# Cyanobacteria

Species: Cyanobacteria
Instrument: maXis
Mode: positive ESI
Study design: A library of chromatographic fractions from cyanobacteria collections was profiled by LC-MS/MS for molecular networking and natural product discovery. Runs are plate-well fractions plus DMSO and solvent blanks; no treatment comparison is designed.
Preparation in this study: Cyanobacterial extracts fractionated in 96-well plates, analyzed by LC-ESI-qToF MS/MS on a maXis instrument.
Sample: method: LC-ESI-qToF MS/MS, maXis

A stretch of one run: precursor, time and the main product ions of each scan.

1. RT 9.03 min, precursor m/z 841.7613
839.6592: 22
839.5109: 20
837.5873: 18
808.5214: 23
807.5214: 36
735.4802: 19
735.4180: 19
697.1902: 19
696.4378: 40
695.4268: 41
683.4256: 22
682.4227: 45
681.4164: 100
680.4407: 22
679.4344: 43
671.4706: 21
669.4235: 24
651.3536: 18
612.3870: 19
598.8615: 19
566.8862: 31
498.9023: 30
497.3053: 58
483.5299: 18
430.9150: 18
425.1781: 23
423.3473: 19
418.2028: 18
381.3093: 27
368.8974: 19
356.6970: 20
341.2686: 28
317.2058: 19
294.9221: 19
226.9520: 58
101.0195: 18

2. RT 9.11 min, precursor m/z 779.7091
777.7825: 60
777.5716: 54
776.5054: 60
762.4944: 73
761.4807: 80
708.4482: 55
693.4257: 54
644.3729: 82
619.4467: 65
611.3856: 77
601.4747: 81
597.3557: 53
583.4570: 52
562.9432: 58
560.2911: 69
542.2903: 50
541.2964: 98
528.2852: 74
470.2740: 59
430.9188: 78
423.3537: 57
414.2083: 56
412.1979: 53
392.0913: 49
377.1761: 58
362.9213: 73
333.2065: 51
313.2295: 100
301.0901: 76
239.1216: 49
235.1289: 51
227.9558: 54
226.9536: 75
219.2525: 51
201.0796: 59
101.0215: 74

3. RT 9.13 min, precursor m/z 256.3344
243.0483: 53
239.2567: 77
237.1038: 53
217.1564: 51
203.1785: 52
193.0043: 69
188.9837: 100
188.1749: 61
182.1234: 55
179.1467: 55
170.0056: 56
163.9350: 47
142.1572: 68
135.1146: 55
123.9341: 80
115.9608: 52
112.1252: 63
108.8580: 65
105.0285: 60
100.0875: 55

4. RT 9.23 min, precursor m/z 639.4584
596.2982: 34
580.2812: 36
579.2599: 48
572.8352: 34
554.3691: 34
553.2770: 100
552.2709: 86
551.2602: 34
538.2581: 37
535.2590: 75
533.2376: 34
523.8000: 33
509.2828: 53
507.2813: 50
504.2545: 50
503.2456: 59
492.2243: 61
491.8357: 43
486.8703: 34
479.2402: 34
466.2287: 72
465.2335: 33
462.2328: 36
452.2102: 46
429.2626: 35
414.2286: 37
412.3232: 34
285.2392: 78
277.1729: 49
264.1394: 33
239.1247: 39
226.9502: 33
138.1339: 37
123.8501: 41
109.1013: 41
95.0852: 34

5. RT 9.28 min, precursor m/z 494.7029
487.1378: 22
463.6968: 35
459.8014: 27
457.2362: 25
451.3577: 23
429.1675: 28
424.8909: 24
415.0509: 27
408.7788: 23
402.1913: 28
385.2507: 30
383.2093: 22
381.2968: 22
364.0328: 29
362.9238: 22
344.0223: 24
339.2225: 25
306.8821: 27
301.9209: 28
296.1502: 25
292.2796: 24
288.9193: 47
284.2691: 24
265.1589: 21
256.2209: 22
241.0980: 24
234.1868: 26
226.9509: 100
186.9895: 25
185.1275: 36
177.1125: 25
160.9677: 22
158.9678: 29
141.0538: 27
105.1388: 27
99.0432: 24

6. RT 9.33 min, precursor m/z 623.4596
621.5845: 44
621.5300: 31
620.4007: 32
606.2740: 33
605.2775: 72
591.2589: 36
574.2455: 76
573.2410: 47
566.3182: 39
562.7863: 30
547.2552: 41
546.2490: 76
545.2554: 100
531.8083: 40
518.3117: 34
515.2447: 31
509.1469: 35
508.2717: 33
485.2766: 34
479.2505: 41
455.9471: 31
451.2090: 39
441.2176: 41
415.2813: 31
362.9299: 42
350.7533: 34
297.9813: 33
288.9243: 31
280.8935: 31
263.1281: 29
227.8322: 45
226.9486: 56
200.9550: 39
185.8969: 30
144.9298: 32
135.0521: 34

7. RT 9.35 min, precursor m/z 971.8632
954.5809: 21
953.5908: 17
910.5886: 15
885.5098: 24
884.5042: 57
883.5059: 100
883.3475: 15
855.5006: 22
838.8372: 23
787.4395: 15
759.4002: 17
746.4160: 18
731.3826: 18
730.2706: 15
702.8665: 41
700.2986: 16
675.3483: 22
661.3658: 15
659.3649: 17
639.2065: 15
498.8992: 24
497.3193: 15
477.1564: 14
453.2789: 17
423.3416: 16
420.8804: 22
363.0873: 19
362.9238: 23
359.0232: 17
302.1559: 17
294.9408: 15
272.1253: 17
238.8199: 15
226.9509: 54
216.9396: 14
158.9618: 25

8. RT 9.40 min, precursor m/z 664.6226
662.7059: 29
662.4595: 44
661.9615: 31
661.4390: 65
661.2539: 36
658.9666: 32
653.4460: 35
629.8518: 28
622.4624: 30
596.8650: 34
581.2650: 27
556.8111: 28
547.2593: 27
525.8280: 29
524.8190: 32
480.7585: 29
456.8352: 29
430.9082: 28
424.9022: 34
396.4444: 28
387.2468: 27
370.3541: 32
367.1862: 48
355.2844: 28
335.0455: 39
313.2692: 31
307.2056: 29
301.2048: 27
301.0494: 28
287.1037: 31
284.9633: 28
277.1670: 27
262.1372: 33
226.9489: 100
221.1417: 44
158.9584: 50

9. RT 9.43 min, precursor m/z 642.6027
640.9470: 51
640.4464: 75
640.2866: 93
639.9464: 68
639.8960: 43
639.2759: 100
636.5881: 42
624.8043: 47
624.4909: 42
615.2413: 43
600.3571: 48
574.6983: 49
567.3184: 46
543.3478: 46
503.2485: 47
489.3317: 45
472.8816: 44
468.3188: 44
441.9080: 42
439.1461: 71
428.8871: 43
407.7213: 47
398.2937: 48
370.2017: 46
359.2269: 46
358.7820: 51
337.0854: 50
301.7203: 69
280.1073: 48
277.1808: 41
218.9137: 44
204.1726: 45
200.9524: 43
166.0900: 43
137.0111: 45
95.1006: 42

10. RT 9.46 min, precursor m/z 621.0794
619.4386: 44
619.3979: 62
617.9357: 38
617.4352: 42
617.3986: 52
616.8124: 48
606.2485: 52
560.3588: 45
545.2402: 40
522.5943: 35
514.2209: 44
494.2791: 65
435.3819: 45
411.9152: 44
397.2344: 56
352.8985: 49
298.9100: 55
291.1480: 55
259.0285: 56
229.0869: 41
226.9511: 100
222.1408: 48
205.8852: 44
177.1205: 50

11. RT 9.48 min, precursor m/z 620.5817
618.9422: 37
618.4335: 73
617.9192: 40
617.4249: 36
586.7547: 46
573.2262: 41
571.6550: 36
556.7850: 38
547.2242: 48
545.2476: 63
537.3585: 43
537.2802: 46
523.5955: 41
506.9148: 38
495.5766: 53
490.4204: 52
440.3165: 39
415.0069: 37
380.8334: 38
377.2151: 36
369.1120: 53
362.9256: 50
320.8600: 56
307.2138: 59
279.1594: 39
263.1250: 46
228.1423: 41
226.9483: 100
216.9165: 38
171.1157: 55
158.9646: 37

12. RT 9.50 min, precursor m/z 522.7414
520.5854: 99
520.3806: 44
520.0327: 55
519.3506: 52
517.3436: 51
509.3769: 41
506.3006: 43
503.3185: 46
485.3708: 43
480.4675: 43
479.2252: 49
475.2953: 46
457.8365: 44
456.9598: 46
453.3339: 52
442.1091: 44
434.2158: 51
432.8444: 58
420.1870: 44
414.9456: 45
413.2651: 41
388.8500: 69
385.1752: 41
360.6655: 44
324.1760: 65
320.8604: 49
309.1873: 41
270.3142: 100
252.8800: 50
229.0748: 43
184.8839: 43
146.1135: 53
135.8653: 48
108.0913: 57

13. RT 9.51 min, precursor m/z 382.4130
380.3577: 60
368.3932: 67
357.2347: 73
341.2451: 100
317.3193: 68
316.9649: 71
314.8411: 63
295.1991: 59
268.7940: 56
242.8780: 68
201.1642: 57
187.1528: 65
171.1156: 68
163.1489: 81
161.1319: 60
145.1050: 70

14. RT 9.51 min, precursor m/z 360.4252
342.2972: 32
342.2309: 26
330.2774: 32
289.9370: 22
226.9498: 37
158.9669: 66
123.1005: 29
122.0941: 61
106.0741: 42
105.0692: 100
103.0537: 26
44.9351: 28

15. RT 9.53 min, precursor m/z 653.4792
620.4102: 68
615.4185: 43
614.9990: 47
609.3132: 44
607.3345: 47
598.4031: 44
591.2881: 46
579.2583: 90
566.2840: 49
561.2469: 53
553.2778: 67
552.2690: 96
539.2686: 39
537.2554: 65
535.2681: 100
532.2813: 40
516.9039: 43
510.2922: 45
507.2855: 61
503.2479: 74
477.2706: 71
451.2082: 40
447.0679: 44
435.2483: 44
433.2827: 43
422.2417: 62
421.2403: 79
372.1912: 40
348.1384: 41
316.8511: 47
313.2715: 41
280.0904: 39
226.9435: 60
194.0590: 42
174.9553: 50
173.0967: 40

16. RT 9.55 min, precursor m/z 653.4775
651.4381: 47
650.3973: 69
637.4673: 45
620.9273: 74
620.4075: 91
600.3525: 34
594.2796: 43
593.2700: 73
579.2645: 43
575.2619: 39
567.2982: 41
566.2903: 59
552.2632: 55
551.2916: 44
550.3116: 43
549.2833: 53
547.7823: 44
535.2724: 34
521.2863: 45
508.2854: 55
504.2449: 39
503.2387: 100
501.2224: 41
492.2051: 53
486.7998: 34
476.2169: 42
475.2345: 52
465.2177: 61
446.8876: 43
423.2535: 43
421.2382: 53
362.9308: 43
291.1615: 35
227.9588: 38
226.9488: 49
86.9893: 39

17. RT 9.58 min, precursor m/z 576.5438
574.9092: 48
574.5984: 35
574.4871: 33
574.4033: 86
573.9138: 80
573.4335: 68
573.3979: 74
566.4091: 100
565.8926: 33
565.3914: 37
561.4489: 34
559.4264: 34
557.3010: 41
540.3517: 40
517.1083: 43
507.1450: 35
505.7903: 33
452.1826: 44
442.8625: 46
379.1766: 37
371.1647: 37
353.0796: 39
351.2519: 40
349.1867: 54
345.2488: 39
326.8075: 36
326.6529: 45
313.2735: 38
306.8907: 32
285.2358: 39
255.0088: 33
218.0755: 39
187.1147: 38
178.1150: 35
163.0015: 39
161.0688: 40

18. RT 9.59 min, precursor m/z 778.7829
764.4972: 11
763.4935: 31
695.4236: 24
694.4273: 49
693.4183: 100
667.4148: 10
641.3813: 12
612.3808: 14
602.5363: 15
584.5162: 13
569.3295: 11
563.4690: 13
555.3090: 18
542.2974: 11
541.2948: 44
535.2828: 13
513.2679: 9
499.2600: 12
470.2809: 13
469.3335: 10
469.2759: 83
457.2031: 11
386.1806: 12
385.1784: 15
373.1118: 18
349.2346: 9
336.2604: 10
301.0920: 24
285.2395: 30
282.2782: 16
264.2704: 10
252.2653: 15
243.0787: 13
226.9495: 10
201.0364: 15
185.0388: 14

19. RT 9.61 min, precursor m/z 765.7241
764.1674: 25
763.3920: 18
747.5090: 32
728.5077: 22
682.3579: 17
649.7290: 29
634.8844: 25
633.1033: 21
628.8594: 22
626.4666: 19
603.4717: 17
601.0641: 21
565.1827: 18
556.8591: 17
538.2989: 19
524.1273: 19
522.6249: 30
498.8950: 38
489.7014: 18
470.2777: 33
469.2679: 53
455.2340: 22
446.3616: 17
430.9222: 24
399.9554: 18
355.1388: 17
306.2374: 26
272.1417: 18
242.9212: 23
226.9486: 100
220.9291: 48
207.1403: 22
184.0729: 17
174.9422: 23
173.1518: 19
158.9642: 18

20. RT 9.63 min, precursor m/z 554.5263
552.9096: 44
552.6872: 38
552.4016: 50
552.1915: 35
551.8940: 100
551.7660: 48
551.3909: 30
551.3390: 53
544.5771: 37
543.3804: 46
538.3862: 33
537.9846: 37
531.1340: 38
524.8515: 33
521.3834: 33
494.7516: 42
474.9215: 34
474.7957: 34
441.3430: 33
417.2283: 37
396.9482: 44
391.2242: 43
371.1515: 34
287.1749: 34
277.1640: 35
272.1907: 37
263.1953: 36
254.1436: 44
243.0544: 34
226.9516: 31
215.1523: 31
185.1353: 37
176.0123: 36
166.0872: 41
142.9388: 34
139.1435: 38

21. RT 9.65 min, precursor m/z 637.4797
635.3957: 21
621.2814: 34
620.2819: 39
619.2906: 80
588.2684: 31
587.2708: 39
563.2599: 21
561.2725: 19
560.2737: 97
559.2707: 100
550.2910: 19
549.2870: 29
546.2611: 19
545.9380: 19
545.2518: 41
536.2851: 28
535.2602: 19
532.2814: 20
513.2227: 25
504.2438: 23
503.2473: 59
499.2203: 20
498.8890: 18
485.2342: 19
479.3749: 30
476.2096: 23
474.2427: 18
460.2263: 19
448.2583: 20
431.9065: 19
430.9120: 64
422.2433: 18
407.2250: 18
362.9236: 32
302.1415: 17
226.9503: 69

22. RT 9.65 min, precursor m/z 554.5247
552.9019: 30
552.3867: 71
551.9026: 41
551.8309: 40
551.6158: 36
543.8789: 57
543.3778: 37
502.8842: 32
489.2954: 40
428.2641: 49
418.8694: 32
358.2726: 100
347.8855: 37
336.7560: 44
311.2332: 43
299.0605: 43
247.1257: 37
232.1231: 50
135.0520: 41
133.0866: 46

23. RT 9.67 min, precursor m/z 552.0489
549.3782: 53
549.2535: 58
543.8756: 61
543.3838: 81
509.3126: 60
423.0911: 68
319.1004: 100
253.1019: 71
226.9530: 61
181.0184: 73
158.9589: 71
135.0543: 85

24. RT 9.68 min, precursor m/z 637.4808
635.4532: 18
634.4259: 20
633.3873: 18
620.2914: 37
619.2944: 84
588.2797: 22
587.2653: 27
578.2874: 25
560.2725: 30
559.2697: 89
554.8826: 16
549.2797: 29
546.2610: 30
545.2490: 31
532.2407: 27
516.8578: 15
515.2375: 16
504.2304: 17
503.2380: 22
486.4897: 16
486.2252: 18
485.2276: 25
476.2280: 25
474.2424: 23
473.2342: 17
459.2209: 16
458.2609: 18
430.9134: 67
407.2213: 31
363.9255: 22
362.9273: 34
285.2454: 19
263.1303: 27
227.9566: 22
226.9493: 100
158.9652: 26

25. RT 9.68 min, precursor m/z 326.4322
306.1183: 14
305.8259: 14
286.3173: 28
285.2843: 17
273.8935: 18
257.2580: 14
256.2634: 100
243.2060: 13
215.8940: 17
198.0793: 15
191.0021: 13
187.1468: 14
158.9639: 23

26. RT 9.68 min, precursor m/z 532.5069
529.8820: 47
529.3663: 100
522.3740: 73
517.3691: 67
516.3784: 53
428.8612: 86
428.0045: 55
367.3081: 61
364.9322: 80
248.1747: 55
232.1291: 62
210.1147: 62
158.9585: 56

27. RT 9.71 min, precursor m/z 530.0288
528.4045: 33
527.4407: 38
527.3885: 100
522.3965: 60
521.3784: 56
481.2559: 40
460.9145: 41
435.7626: 50
407.2905: 51
395.7314: 52
395.0746: 52
386.1863: 41
362.9317: 40
361.7915: 47
326.8714: 50
276.1539: 40
254.1350: 52
252.8676: 41
240.8996: 43
239.9339: 50
226.9489: 49
210.1118: 60
139.1480: 61

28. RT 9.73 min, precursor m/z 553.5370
551.6283: 90
551.5044: 61
551.3524: 58
551.1072: 72
550.6367: 72
550.4174: 63
543.8948: 60
520.8475: 58
519.3317: 61
516.5059: 61
510.8728: 78
510.3512: 81
501.3331: 63
497.2845: 70
484.9787: 57
472.7557: 70
471.1346: 72
430.9373: 61
420.8749: 100
417.2262: 57
402.7697: 66
383.6881: 82
352.9102: 79
313.3576: 69
311.2933: 66
309.1914: 64
298.9233: 66
242.2423: 61
226.9502: 67
194.9304: 75
177.1123: 88
175.1343: 57
143.0839: 70
134.0826: 70
115.1074: 66
94.9803: 97

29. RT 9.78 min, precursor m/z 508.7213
500.3489: 49
499.8549: 47
467.2984: 40
441.3222: 37
432.2313: 43
424.3164: 45
397.2774: 46
397.2376: 42
395.2374: 57
359.2455: 37
342.1751: 36
329.2398: 37
322.7547: 41
303.8357: 46
288.9210: 53
264.1195: 44
256.3034: 45
254.2876: 46
182.9999: 100
177.1123: 38
177.0117: 47
175.1093: 42
140.9757: 53

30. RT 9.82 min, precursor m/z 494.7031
492.7224: 14
492.5485: 19
488.3195: 14
485.8251: 14
480.6982: 14
454.3415: 20
453.3340: 78
430.9126: 23
425.1244: 13
425.0505: 12
423.2227: 20
422.0282: 18
397.7457: 12
383.9807: 12
380.8210: 12
367.2516: 19
366.3446: 13
362.9270: 18
356.9147: 14
347.1553: 12
346.6772: 17
344.2582: 15
323.2198: 12
308.9315: 12
294.9424: 12
288.9186: 40
279.1953: 13
270.3167: 19
242.2826: 31
226.9481: 100
226.7973: 12
203.0707: 12
158.9601: 14
135.0707: 12

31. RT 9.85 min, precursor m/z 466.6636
464.4815: 73
463.3115: 80
425.4040: 74
400.2383: 78
397.2344: 94
385.8113: 100
382.3219: 74
382.2324: 76
381.3886: 69
285.8080: 69
214.2517: 78
207.0976: 82
116.0167: 76

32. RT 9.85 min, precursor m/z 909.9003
906.8523: 45
889.9254: 43
877.4440: 43
866.6199: 37
848.3059: 49
838.8389: 64
837.5715: 40
833.8610: 38
830.0958: 45
777.7770: 39
770.8520: 37
762.7717: 43
750.8651: 54
702.8652: 37
635.8759: 40
634.8701: 77
536.3115: 38
495.5718: 49
494.5756: 43
485.2996: 50
465.2195: 38
444.8625: 47
436.8738: 50
430.9089: 74
425.1496: 39
380.8953: 48
362.9328: 44
356.9114: 78
337.1917: 46
314.2817: 44
306.8962: 57
288.9181: 46
283.0225: 46
265.1137: 37
226.9500: 100
158.9651: 96

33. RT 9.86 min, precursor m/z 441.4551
439.2590: 68
439.1477: 52
423.3584: 94
417.7514: 61
373.2637: 71
371.1574: 92
303.8882: 60
249.1452: 86
245.2282: 100
214.1789: 73
140.0513: 71

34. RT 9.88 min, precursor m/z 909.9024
907.4070: 31
875.5002: 34
842.9882: 37
838.8392: 34
825.4014: 29
793.5565: 29
770.9993: 33
709.1532: 48
704.8710: 39
703.8640: 40
702.8665: 75
684.4450: 37
644.7939: 29
593.4446: 41
575.3242: 30
522.7441: 40
519.3646: 30
515.8797: 30
499.9227: 41
498.8377: 30
432.7784: 32
430.9163: 100
423.3300: 31
403.1261: 33
384.9842: 33
363.9231: 34
362.9338: 48
360.9077: 40
356.9116: 31
333.2606: 34
314.6983: 31
296.1197: 38
227.9502: 26
226.9503: 97
184.0786: 32
158.9615: 31

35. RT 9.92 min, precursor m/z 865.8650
863.5771: 28
863.3221: 25
856.9142: 30
853.4644: 30
837.5399: 27
837.4742: 40
817.0955: 26
799.3097: 25
794.5573: 27
729.9893: 28
676.5470: 27
669.3253: 34
634.8907: 28
599.2835: 27
576.4872: 26
572.5142: 30
567.3171: 26
550.5086: 29
523.6297: 25
498.9047: 36
465.2051: 26
459.0527: 26
394.8333: 31
388.8500: 26
362.9279: 56
323.9171: 25
285.1043: 27
285.0002: 25
270.9770: 36
238.0819: 25
233.0153: 31
227.9911: 29
227.9431: 25
226.9464: 100
218.9161: 24
176.0332: 25

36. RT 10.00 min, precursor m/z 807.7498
804.9861: 26
790.5226: 43
789.5186: 31
722.4490: 26
721.4599: 30
712.4411: 27
709.4388: 33
681.4514: 35
680.4398: 100
666.4258: 34
639.4155: 24
625.3912: 60
612.3757: 26
611.3748: 43
583.3467: 24
569.3250: 37
556.1920: 25
551.2841: 35
547.3910: 26
539.2653: 28
527.2796: 24
498.3112: 46
497.3710: 23
497.3134: 99
457.2037: 23
429.1834: 31
387.1256: 43
373.1050: 44
371.1657: 33
333.2072: 23
329.1182: 24
315.0998: 24
301.0877: 73
248.1312: 25
235.0949: 26
145.0616: 24

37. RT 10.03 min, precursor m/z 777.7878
775.6169: 50
775.4626: 39
775.1690: 39
774.8744: 51
774.6188: 39
774.0050: 56
704.1885: 71
686.4532: 51
653.3927: 53
644.3670: 56
643.8165: 49
602.5418: 50
542.4005: 71
523.5968: 53
522.5907: 49
498.3069: 50
497.8318: 49
469.2728: 54
432.9092: 61
426.1498: 63
410.2353: 49
399.2265: 58
371.1738: 51
362.9164: 54
357.1432: 54
346.2060: 68
337.2891: 56
313.2373: 50
243.9327: 50
239.1792: 54
235.1280: 79
226.9510: 100
197.0891: 60
179.7915: 56

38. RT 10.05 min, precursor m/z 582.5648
580.9327: 41
580.6053: 42
579.9116: 44
579.5139: 40
579.3414: 49
571.9127: 92
552.8486: 47
548.3381: 37
547.3553: 47
545.8035: 50
528.8641: 36
517.5126: 35
447.8994: 35
446.8892: 41
446.8135: 41
441.7468: 62
414.2827: 37
371.1652: 37
311.9312: 48
310.8994: 31
310.8357: 48
307.1070: 45
304.0390: 43
301.1452: 55
299.3040: 35
279.2007: 37
245.0335: 41
243.9337: 50
226.9478: 100
214.1601: 44
202.9762: 39
193.1085: 40
173.0907: 40
158.9635: 49

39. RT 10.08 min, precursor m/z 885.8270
883.6098: 5
843.8445: 5
821.6906: 4
704.3985: 5
682.3967: 5
650.8173: 5
577.2603: 6
499.2927: 5
497.7750: 6
497.3078: 12
496.5699: 15
496.3024: 49
495.9989: 6
495.7392: 4
495.5691: 31
495.4318: 5
495.2972: 100
495.1174: 5
494.7322: 6
494.5644: 90
492.5658: 5
435.5291: 7
414.2695: 46
413.3120: 5
413.2656: 60
404.2552: 6
394.9433: 5
392.9171: 5
301.1338: 5
271.2418: 5
239.0619: 5
226.9491: 14
220.2484: 6
202.9225: 4
115.1454: 4
80.9595: 6

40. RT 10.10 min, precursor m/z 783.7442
781.5113: 49
780.5219: 42
765.5244: 32
681.4229: 30
583.3429: 27
569.3314: 32
555.3151: 29
542.2893: 31
541.2965: 100
537.3230: 34
490.6634: 27
471.2186: 44
469.2768: 57
460.8145: 28
443.1959: 27
430.9143: 33
414.2669: 33
413.2701: 71
393.2948: 86
392.3155: 30
391.2813: 51
385.1822: 32
373.1082: 52
363.2109: 27
362.9289: 36
315.0979: 37
312.1384: 28
305.7170: 26
301.0853: 75
279.1472: 34
242.9217: 34
226.9487: 90
201.0372: 42
185.0403: 71
184.0368: 26
90.9736: 27
